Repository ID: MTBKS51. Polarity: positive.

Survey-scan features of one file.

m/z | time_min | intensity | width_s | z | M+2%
146.168 | 0.70 | 3.4e2 | 3 | - | -
223.993 | 0.72 | 6.8e2 | 5 | - | -
442.880 | 0.72 | 6.1e2 | 4 | 1 | 43
556.860 | 0.72 | 4.8e2 | 4 | 1 | 58
426.902 | 0.72 | 4.2e2 | 4 | - | -
182.968 | 0.72 | 3.9e2 | 4 | - | -
458.858 | 0.72 | 3.7e2 | 4 | - | -
111.014 | 0.72 | 3.4e2 | 5 | - | -
112.011 | 0.72 | 3.3e2 | 5 | - | -
640.883 | 0.72 | 3.2e2 | 4 | 1 | -
398.909 | 0.72 | 3.1e2 | 4 | - | -
670.838 | 0.72 | 3.0e2 | 3 | - | -
654.859 | 0.72 | 2.9e2 | 4 | - | -
672.835 | 0.72 | 2.7e2 | 3 | 1 | 40
638.882 | 0.72 | 2.6e2 | 4 | - | -
540.881 | 0.72 | 2.5e2 | 4 | - | -
428.902 | 0.72 | 2.3e2 | 4 | - | -
114.993 | 0.72 | 2.2e2 | 4 | - | -
400.910 | 0.72 | 2.2e2 | 4 | - | -
686.815 | 0.72 | 2.1e2 | 4 | 1 | 65
542.881 | 0.72 | 2.0e2 | 4 | - | -
128.025 | 0.72 | 2.0e2 | 5 | - | -
202.978 | 0.72 | 1.9e2 | 4 | 1 | -
151.041 | 0.72 | 1.8e2 | 4 | - | -
198.942 | 0.73 | 8.5e2 | 4 | - | -
110.004 | 0.73 | 8.2e2 | 3 | - | -
214.923 | 0.73 | 5.2e2 | 4 | 1 | -
125.990 | 0.73 | 4.2e2 | 5 | - | -
328.903 | 0.73 | 3.4e2 | 4 | 1 | 29
572.837 | 0.73 | 3.1e2 | 4 | 1 | 44
312.925 | 0.73 | 3.1e2 | 4 | 1 | 39
239.973 | 0.73 | 2.7e2 | 4 | - | -
225.994 | 0.73 | 2.7e2 | 4 | 1 | -
224.998 | 0.73 | 2.5e2 | 4 | - | -
382.933 | 0.73 | 2.3e2 | 4 | - | -
671.840 | 0.73 | 2.2e2 | 4 | - | -
199.949 | 0.73 | 2.2e2 | 4 | - | -
655.863 | 0.73 | 2.0e2 | 4 | - | -
200.945 | 0.73 | 2.0e2 | 4 | - | -
427.904 | 0.73 | 2.0e2 | 3 | - | -
414.885 | 0.73 | 1.9e2 | 4 | - | -
384.929 | 0.73 | 1.9e2 | 4 | - | -
657.855 | 0.73 | 1.8e2 | 3 | - | -
200.976 | 0.74 | 4.1e2 | 4 | - | -
642.869 | 0.74 | 2.0e2 | 4 | - | -
216.956 | 0.74 | 1.9e2 | 3 | - | -
131.131 | 0.74 | 5.0e2 | 6 | - | -
114.104 | 0.74 | 4.5e2 | 3 | - | -
320.870 | 0.77 | 1.0e3 | 2 | - | -
336.848 | 0.77 | 6.9e2 | 2 | - | -
488.791 | 0.77 | 4.3e2 | 2 | - | -
236.912 | 0.77 | 2.3e2 | 2 | - | -
542.732 | 0.79 | 2.0e3 | 2 | - | -
458.772 | 0.79 | 1.3e3 | 2 | - | -
292.852 | 0.79 | 1.1e3 | 3 | - | -
544.733 | 0.79 | 1.1e3 | 2 | - | -
122.926 | 0.79 | 1.0e3 | 3 | - | -
208.891 | 0.79 | 6.1e2 | 3 | - | -
632.653 | 0.79 | 4.2e2 | 2 | - | -
710.656 | 0.79 | 4.0e2 | 2 | - | -
878.576 | 0.79 | 3.2e2 | 2 | - | -
380.771 | 0.79 | 3.2e2 | 2 | - | -
800.578 | 0.79 | 3.1e2 | 2 | - | -
962.536 | 0.79 | 2.6e2 | 2 | - | -
374.814 | 0.79 | 2.3e2 | 2 | - | -
124.928 | 0.79 | 2.2e2 | 3 | - | -
526.760 | 0.79 | 2.2e2 | 2 | - | -
251.035 | 0.80 | 1.2e3 | 3 | 1 | 20
418.958 | 0.80 | 4.1e2 | 2 | - | -
222.992 | 0.81 | 1.8e3 | 3 | - | -
175.120 | 0.82 | 2.5e3 | 3 | - | -
213.080 | 0.82 | 7.7e2 | 3 | - | -
224.994 | 0.82 | 3.7e2 | 3 | - | -
185.036 | 0.83 | 2.1e3 | 3 | - | -
321.194 | 0.83 | 4.8e2 | 2 | - | -
176.129 | 0.83 | 3.8e2 | 2 | - | -
167.028 | 0.83 | 2.2e2 | 2 | - | -
187.039 | 0.83 | 2.1e2 | 2 | - | -
147.071 | 0.84 | 1.1e3 | 2 | - | -
331.106 | 0.84 | 7.1e2 | 2 | - | -
323.945 | 0.84 | 5.4e2 | 2 | - | -
130.385 | 0.84 | 4.5e2 | 2 | - | -
130.232 | 0.84 | 2.4e2 | 2 | - | -
293.149 | 0.84 | 2.0e2 | 3 | - | -
131.060 | 0.84 | 1.9e2 | 4 | - | -
104.104 | 0.85 | 6.1e2 | 5 | - | -
159.082 | 0.86 | 2.2e2 | 3 | - | -
176.111 | 0.86 | 2.1e2 | 3 | - | -
214.065 | 0.86 | 2.0e2 | 3 | - | -
383.084 | 0.92 | 4.8e2 | 4 | 1 | -
276.124 | 0.92 | 3.2e2 | 2 | - | -
1065.304 | 0.92 | 2.9e2 | 2 | - | -
458.186 | 0.92 | 2.4e2 | 2 | - | -
147.078 | 0.93 | 9.7e2 | 6 | - | -
244.097 | 0.93 | 6.4e2 | 2 | - | -
382.086 | 0.93 | 6.3e2 | 4 | - | -
116.072 | 0.93 | 5.2e2 | 3 | - | -
723.196 | 0.93 | 5.1e2 | 2 | 1 | -
489.195 | 0.93 | 4.5e2 | 2 | - | -
490.185 | 0.93 | 4.1e2 | 2 | - | -
